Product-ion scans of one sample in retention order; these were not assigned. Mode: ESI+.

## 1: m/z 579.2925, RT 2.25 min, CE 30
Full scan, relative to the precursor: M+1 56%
strong (>30%): 184.0733 301.1400
medium (5-30%): 241.8882 305.0849 352.8275 393.7910 439.4464

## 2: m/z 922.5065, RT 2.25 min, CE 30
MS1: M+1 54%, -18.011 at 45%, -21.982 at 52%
strong (>30%): 184.0732

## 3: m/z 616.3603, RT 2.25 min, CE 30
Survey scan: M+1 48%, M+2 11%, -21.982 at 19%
strong (>30%): 184.0733
weak (<5%): 247.3090 286.8257 588.4594

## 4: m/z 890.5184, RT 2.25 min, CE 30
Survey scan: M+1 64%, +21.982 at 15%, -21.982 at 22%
strong (>30%): 184.0731
weak (<5%): 890.5228

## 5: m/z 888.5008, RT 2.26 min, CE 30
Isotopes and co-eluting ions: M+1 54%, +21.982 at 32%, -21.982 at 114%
strong (>30%): 184.0731

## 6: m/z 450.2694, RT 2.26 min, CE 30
strong (>30%): 50.9326 88.1120 97.0645 216.8475
medium (5-30%): 161.9649

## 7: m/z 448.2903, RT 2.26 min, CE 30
strong (>30%): 85.0284 88.1121 95.0858 97.0647 99.0443 123.1162

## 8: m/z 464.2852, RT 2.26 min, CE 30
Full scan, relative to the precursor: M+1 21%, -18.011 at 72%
strong (>30%): 97.0367 97.0642 217.2754 258.9444

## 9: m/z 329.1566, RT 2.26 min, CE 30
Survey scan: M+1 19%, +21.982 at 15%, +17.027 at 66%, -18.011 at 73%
strong (>30%): 97.0442 119.1525 175.1103 181.0847 197.0798

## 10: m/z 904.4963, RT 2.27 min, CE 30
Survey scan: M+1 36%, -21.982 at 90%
strong (>30%): 184.0732

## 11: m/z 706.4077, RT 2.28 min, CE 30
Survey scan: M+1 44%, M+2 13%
strong (>30%): 184.0731
weak (<5%): 86.0962

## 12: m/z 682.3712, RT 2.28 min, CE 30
strong (>30%): 184.0731
weak (<5%): 86.0963

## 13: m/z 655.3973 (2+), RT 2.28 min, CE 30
strong (>30%): 184.0735 216.1225 548.3395 655.4045
medium (5-30%): 202.1078 360.1674 548.8436 599.2510 1012.5940 1126.6370

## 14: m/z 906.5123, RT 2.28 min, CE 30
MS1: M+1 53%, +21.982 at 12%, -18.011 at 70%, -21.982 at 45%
strong (>30%): 184.0732
weak (<5%): 185.0773

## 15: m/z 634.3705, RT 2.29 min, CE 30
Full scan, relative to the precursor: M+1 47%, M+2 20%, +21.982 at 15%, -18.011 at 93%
strong (>30%): 184.0732
weak (<5%): 88.1123 190.0484 397.3871 443.8149 457.7075 634.3679

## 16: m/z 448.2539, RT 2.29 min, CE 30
strong (>30%): 85.0282 88.1121
medium (5-30%): 114.0296 206.0548

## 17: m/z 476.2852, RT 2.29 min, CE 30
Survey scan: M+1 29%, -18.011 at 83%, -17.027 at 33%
strong (>30%): 60.5793 76.2135 81.2849 87.5367 88.1120 99.6782 164.5999 456.2780

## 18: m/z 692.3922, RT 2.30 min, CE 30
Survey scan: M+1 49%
strong (>30%): 184.0731
weak (<5%): 86.0966

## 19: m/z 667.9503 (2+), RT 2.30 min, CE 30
strong (>30%): 184.0731 667.9515
medium (5-30%): 202.1075 375.7679 385.2704 476.3182 517.8574 868.5524 1151.7317 1152.7325

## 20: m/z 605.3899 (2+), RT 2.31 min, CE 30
strong (>30%): 184.0733 216.1235 605.3918
medium (5-30%): 184.1703 260.1507 356.7395 397.7804 413.7579 498.8302 912.5799

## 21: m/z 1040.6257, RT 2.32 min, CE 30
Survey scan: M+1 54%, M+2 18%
strong (>30%): 209.0593 216.1225 260.1491 298.2019 1040.6235
medium (5-30%): 123.1167 166.1576 543.3275 826.5027 882.4521

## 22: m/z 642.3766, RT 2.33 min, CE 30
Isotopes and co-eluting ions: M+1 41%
strong (>30%): 184.0731
weak (<5%): 86.0963

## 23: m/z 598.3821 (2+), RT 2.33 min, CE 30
strong (>30%): 246.1325 476.3144 598.3828
medium (5-30%): 184.1700 202.1082 325.7227 375.7679 447.7890 476.8210 868.5526

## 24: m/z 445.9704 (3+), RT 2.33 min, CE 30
strong (>30%): 202.1082 234.1763 284.1847 334.7276 335.2313 445.9715 576.3727 576.8703 577.3762 585.3733

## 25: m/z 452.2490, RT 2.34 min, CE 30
strong (>30%): 311.2570
medium (5-30%): 62.9036 104.1070 233.0563

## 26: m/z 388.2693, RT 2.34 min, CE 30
strong (>30%): 88.1121 184.0732 331.1303 332.1350
medium (5-30%): 111.9251 259.9503

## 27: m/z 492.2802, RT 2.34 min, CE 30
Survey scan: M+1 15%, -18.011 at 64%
strong (>30%): 88.1114 208.0325 353.7440 362.1989 363.1727 416.7759

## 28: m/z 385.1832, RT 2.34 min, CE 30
strong (>30%): 80.0007 88.1120 94.8788 109.0645 123.0423 237.2205

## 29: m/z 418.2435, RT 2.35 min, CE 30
strong (>30%): 88.1116 99.0441 111.0813 111.8848 113.0598 123.0803 184.0701 212.9960 222.9186 272.8783

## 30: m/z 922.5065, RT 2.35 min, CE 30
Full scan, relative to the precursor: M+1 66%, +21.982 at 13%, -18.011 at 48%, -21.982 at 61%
strong (>30%): 184.0731

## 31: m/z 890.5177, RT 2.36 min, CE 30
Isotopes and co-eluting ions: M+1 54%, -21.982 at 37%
strong (>30%): 184.0731
weak (<5%): 890.5211

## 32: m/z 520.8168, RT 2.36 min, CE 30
strong (>30%): 184.0732
medium (5-30%): 104.1067
weak (<5%): 185.0769 216.1232

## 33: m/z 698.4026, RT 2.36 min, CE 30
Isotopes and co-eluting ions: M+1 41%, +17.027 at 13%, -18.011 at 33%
strong (>30%): 184.0732
weak (<5%): 452.3769 698.4051

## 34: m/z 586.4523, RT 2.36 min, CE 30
strong (>30%): 71.0857 85.1011 89.0594 123.1166 130.0451 133.0855 184.0722 282.3428 390.1759

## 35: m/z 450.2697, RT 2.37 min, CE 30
strong (>30%): 50.0213 54.0705 88.1119 99.0442 143.0819

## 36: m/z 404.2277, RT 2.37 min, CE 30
strong (>30%): 88.1120 97.0643 113.0592 181.0121

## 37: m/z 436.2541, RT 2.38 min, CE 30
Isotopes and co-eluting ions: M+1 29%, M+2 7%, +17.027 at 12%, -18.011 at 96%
strong (>30%): 74.0964 88.1123 99.0437 113.0597 184.0720 356.8477

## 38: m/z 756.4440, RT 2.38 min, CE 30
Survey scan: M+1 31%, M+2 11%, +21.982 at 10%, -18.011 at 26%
strong (>30%): 184.0730
weak (<5%): 86.0962 184.0522

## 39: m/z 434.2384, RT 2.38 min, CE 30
strong (>30%): 74.1874 83.1416 88.1120 99.0441 131.3763 137.3256 309.5516

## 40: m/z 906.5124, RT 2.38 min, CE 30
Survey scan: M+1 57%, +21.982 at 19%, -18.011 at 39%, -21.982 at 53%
strong (>30%): 184.0731
weak (<5%): 125.0000

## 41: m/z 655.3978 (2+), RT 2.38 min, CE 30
strong (>30%): 184.0732 216.1233 655.3991
medium (5-30%): 184.1700 202.1080 397.7443 406.7498 504.8067 548.3402 1012.5911

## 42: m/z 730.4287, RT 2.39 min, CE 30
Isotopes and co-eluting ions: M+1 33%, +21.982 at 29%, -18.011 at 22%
strong (>30%): 184.0731
medium (5-30%): 185.0771 730.4180
weak (<5%): 475.1542

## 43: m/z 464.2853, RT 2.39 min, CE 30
strong (>30%): 66.3860 83.2562 99.0438 176.4148 391.9016

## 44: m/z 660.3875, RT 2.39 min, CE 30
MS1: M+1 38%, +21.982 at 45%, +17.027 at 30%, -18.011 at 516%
strong (>30%): 184.0732
weak (<5%): 126.9674 184.9631 185.0773 333.7056 585.1924 614.3071

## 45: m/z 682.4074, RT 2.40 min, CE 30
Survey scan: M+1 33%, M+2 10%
strong (>30%): 184.0731

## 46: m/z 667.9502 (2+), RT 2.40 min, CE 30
strong (>30%): 184.0732 667.9504
medium (5-30%): 202.1071 385.2696 476.3161 517.3560 517.8593 868.5471 1151.7285 1152.7274

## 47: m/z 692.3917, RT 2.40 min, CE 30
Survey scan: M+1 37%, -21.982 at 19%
strong (>30%): 184.0731
weak (<5%): 86.0966

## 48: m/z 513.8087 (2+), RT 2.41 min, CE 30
strong (>30%): 123.1170 202.1076 216.1234 246.1338 391.7438 406.7505 513.8099
medium (5-30%): 284.6841 699.4045 729.4136

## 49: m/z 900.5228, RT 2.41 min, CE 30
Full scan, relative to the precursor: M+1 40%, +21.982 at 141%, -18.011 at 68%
strong (>30%): 184.0732
weak (<5%): 184.0522 185.0770

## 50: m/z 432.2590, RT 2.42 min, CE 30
strong (>30%): 59.0603 88.1121 113.0592 119.0855 135.0807
medium (5-30%): 179.0106

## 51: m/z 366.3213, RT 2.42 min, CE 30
strong (>30%): 57.0700 71.0855 83.0856 85.1012 102.0055 184.0735 188.2256 271.3189 358.2896

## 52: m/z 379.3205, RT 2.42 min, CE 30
strong (>30%): 97.0650 113.0587 123.1173 184.0723

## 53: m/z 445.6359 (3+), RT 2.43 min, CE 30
strong (>30%): 202.1077 334.7279 445.6364 576.3732 576.8718 585.3746
medium (5-30%): 234.1781 234.6779 335.2279 968.5686

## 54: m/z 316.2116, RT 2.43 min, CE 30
strong (>30%): 102.0915 111.0437 118.0746 123.1158 237.0275 316.2131
medium (5-30%): 100.9109

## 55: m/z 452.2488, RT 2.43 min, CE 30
strong (>30%): 51.9203 88.1118 254.0201 311.2605

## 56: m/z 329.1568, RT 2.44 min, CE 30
strong (>30%): 62.3349 62.3676 73.8555 77.1676 102.2840 183.1857 305.6956

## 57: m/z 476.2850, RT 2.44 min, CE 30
strong (>30%): 99.0438 115.0746 141.9441 141.9585 233.1538 356.6997 362.2849 364.1775

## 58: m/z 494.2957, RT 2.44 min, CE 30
strong (>30%): 75.8865 88.1125 101.0602 102.0914 104.1065 123.1170 184.0737 200.8772 221.0710 406.7489

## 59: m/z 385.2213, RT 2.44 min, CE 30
strong (>30%): 97.0645 109.0642 123.1175 323.3828

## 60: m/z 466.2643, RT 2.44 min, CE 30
strong (>30%): 88.1121 97.0644 101.0592 295.1524

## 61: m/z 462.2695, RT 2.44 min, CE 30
strong (>30%): 86.9135 88.1119 97.0644 102.0914 102.1284 113.0595 180.8572 184.0748

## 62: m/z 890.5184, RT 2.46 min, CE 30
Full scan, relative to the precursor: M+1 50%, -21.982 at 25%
strong (>30%): 184.0731
weak (<5%): 890.5224

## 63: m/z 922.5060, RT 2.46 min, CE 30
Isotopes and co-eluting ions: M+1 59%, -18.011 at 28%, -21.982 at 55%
strong (>30%): 184.0731

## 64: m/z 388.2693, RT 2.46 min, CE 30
strong (>30%): 88.1121 184.0732
medium (5-30%): 70.8940 231.9967

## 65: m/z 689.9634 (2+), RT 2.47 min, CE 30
strong (>30%): 184.0732 689.9651
medium (5-30%): 184.1689 356.7447 362.6855 507.3088 539.3706 790.7305 1195.7675 1286.4474

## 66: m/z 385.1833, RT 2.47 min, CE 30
strong (>30%): 74.9033 88.1122 97.0647 99.0447 140.8353 162.0006 279.7151

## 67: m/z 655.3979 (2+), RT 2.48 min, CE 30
strong (>30%): 184.0729 216.1229 655.3988
medium (5-30%): 202.1080 334.7259 360.1655 476.3199 548.3428 1012.5885 1126.6198

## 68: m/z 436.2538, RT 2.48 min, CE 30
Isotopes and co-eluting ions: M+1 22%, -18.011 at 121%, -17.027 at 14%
strong (>30%): 61.9263 94.0970 97.0648 99.0442 211.9083 295.0309

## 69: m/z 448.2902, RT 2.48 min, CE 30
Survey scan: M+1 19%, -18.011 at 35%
strong (>30%): 75.5422 88.1119
medium (5-30%): 77.8588 120.0397 255.9247

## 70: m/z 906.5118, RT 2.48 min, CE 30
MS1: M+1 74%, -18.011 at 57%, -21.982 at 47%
strong (>30%): 184.0731

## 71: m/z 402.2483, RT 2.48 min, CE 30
strong (>30%): 88.1119 184.0735 278.1955 291.9765

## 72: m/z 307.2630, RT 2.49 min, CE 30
strong (>30%): 72.0404 95.9120 132.8905 186.8098 243.7968

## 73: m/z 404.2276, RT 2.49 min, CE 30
strong (>30%): 88.1118 97.0646 99.0440 184.0732 198.8396

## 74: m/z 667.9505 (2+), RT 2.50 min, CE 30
strong (>30%): 184.0731 667.9505
medium (5-30%): 202.1073 385.2698 517.3582 1151.7365 1152.7349
weak (<5%): 284.1850 302.1959 476.3148

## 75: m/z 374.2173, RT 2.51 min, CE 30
strong (>30%): 74.0967 88.1121 97.0643 123.0803 123.1172 169.0655 184.0723 254.0301

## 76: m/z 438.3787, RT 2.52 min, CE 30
strong (>30%): 89.0592 103.9370 138.0089 239.1493 309.8486

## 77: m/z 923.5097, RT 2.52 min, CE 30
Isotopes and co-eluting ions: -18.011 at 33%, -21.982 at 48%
strong (>30%): 184.0731
medium (5-30%): 185.0764
weak (<5%): 102.0915 184.0522

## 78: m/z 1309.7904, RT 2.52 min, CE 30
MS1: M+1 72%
strong (>30%): 184.1702 1309.7888
medium (5-30%): 216.1222 298.1974 558.6091 898.2325 1232.5286

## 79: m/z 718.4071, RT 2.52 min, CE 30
strong (>30%): 184.0731
weak (<5%): 86.0965 202.1077

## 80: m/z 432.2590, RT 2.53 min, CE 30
strong (>30%): 88.1121 111.1173 119.0857 135.0795 184.0725
medium (5-30%): 62.0860

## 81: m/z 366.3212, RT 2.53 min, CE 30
strong (>30%): 57.0698 71.0855 85.1011 123.0805 184.0738 217.1900 306.0485

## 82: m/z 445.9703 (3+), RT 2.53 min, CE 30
strong (>30%): 164.4431 184.0753 202.1076 234.1789 334.7270 445.9703 485.2839 585.3776 928.7496 938.2580

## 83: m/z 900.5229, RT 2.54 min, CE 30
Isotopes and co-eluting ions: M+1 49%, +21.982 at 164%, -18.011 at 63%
strong (>30%): 184.0731
weak (<5%): 185.0783

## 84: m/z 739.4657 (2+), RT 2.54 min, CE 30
strong (>30%): 184.0731
medium (5-30%): 184.1695 202.1083 548.3391 557.3314 589.3772 589.8833 689.9261 740.9749 1012.5807

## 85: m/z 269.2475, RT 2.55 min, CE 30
strong (>30%): 69.0698 72.9393 109.1008 123.0420 124.8974 151.0751 269.2486

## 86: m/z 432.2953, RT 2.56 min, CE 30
strong (>30%): 88.1120 111.1175 119.0854 135.0804
medium (5-30%): 382.4167

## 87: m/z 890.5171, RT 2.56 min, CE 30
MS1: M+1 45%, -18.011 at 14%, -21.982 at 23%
strong (>30%): 184.0732
weak (<5%): 185.0768

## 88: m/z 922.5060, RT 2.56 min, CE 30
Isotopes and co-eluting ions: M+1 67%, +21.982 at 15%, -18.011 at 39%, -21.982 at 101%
strong (>30%): 184.0732
weak (<5%): 185.0769

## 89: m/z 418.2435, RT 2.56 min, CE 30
strong (>30%): 71.9232 74.0965 88.1118 88.9492 99.0439 184.0732 319.3860

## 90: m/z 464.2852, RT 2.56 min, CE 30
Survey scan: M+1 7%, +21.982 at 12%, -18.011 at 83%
strong (>30%): 56.2282 78.8813 137.6028 138.2980 201.9035 236.1598

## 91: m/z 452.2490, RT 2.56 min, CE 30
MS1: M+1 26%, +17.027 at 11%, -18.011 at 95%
strong (>30%): 59.0603 84.0433 88.1122 89.0596 97.0648

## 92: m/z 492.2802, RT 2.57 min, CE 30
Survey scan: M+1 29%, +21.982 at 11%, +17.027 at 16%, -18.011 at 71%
strong (>30%): 85.9229 100.0602 123.0798 174.0144 363.1714 474.1023

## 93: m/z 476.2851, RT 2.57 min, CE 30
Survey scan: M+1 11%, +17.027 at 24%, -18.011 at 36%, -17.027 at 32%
strong (>30%): 71.0855 76.0055 88.1125 99.0435 146.9348 342.8676 436.8268

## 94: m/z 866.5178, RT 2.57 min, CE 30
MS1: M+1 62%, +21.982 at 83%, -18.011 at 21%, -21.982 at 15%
strong (>30%): 184.0732
weak (<5%): 184.0520 185.0780

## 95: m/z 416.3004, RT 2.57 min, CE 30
strong (>30%): 59.0605 88.1121 94.8932 119.0857 383.3436 416.3035

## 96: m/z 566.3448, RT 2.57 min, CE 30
strong (>30%): 184.0731
medium (5-30%): 88.1118 113.6709 200.5120 316.7361

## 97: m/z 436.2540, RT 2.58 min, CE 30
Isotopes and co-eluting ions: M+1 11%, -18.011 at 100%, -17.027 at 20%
strong (>30%): 65.2054 71.0402 79.5677 99.0443 119.5338 162.3746 176.7632 184.0728 203.5941

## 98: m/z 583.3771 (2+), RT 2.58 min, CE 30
strong (>30%): 216.1228 583.3770
medium (5-30%): 123.1166 202.1070 284.1850 334.7285 375.7668 476.3174 868.5559 982.5793

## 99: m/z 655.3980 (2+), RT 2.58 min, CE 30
strong (>30%): 184.0733 216.1229 655.3994
medium (5-30%): 184.1699 202.1080 285.1815 360.1658 406.7478 504.8062 548.3405

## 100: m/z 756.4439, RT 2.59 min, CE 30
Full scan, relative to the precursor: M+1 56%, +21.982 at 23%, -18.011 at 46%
strong (>30%): 184.0731
weak (<5%): 86.0964 756.4424

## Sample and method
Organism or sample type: Caenorhabditis elegans
Instrument: Thermo Orbitrap ID-X Tribrid
Method: positive mode lipidomics, C18
Medium: NGM plates with OP50, 51 mM NaCl
Material: whole worms (day 1 adults)
Time: day 1 adult
Genotype: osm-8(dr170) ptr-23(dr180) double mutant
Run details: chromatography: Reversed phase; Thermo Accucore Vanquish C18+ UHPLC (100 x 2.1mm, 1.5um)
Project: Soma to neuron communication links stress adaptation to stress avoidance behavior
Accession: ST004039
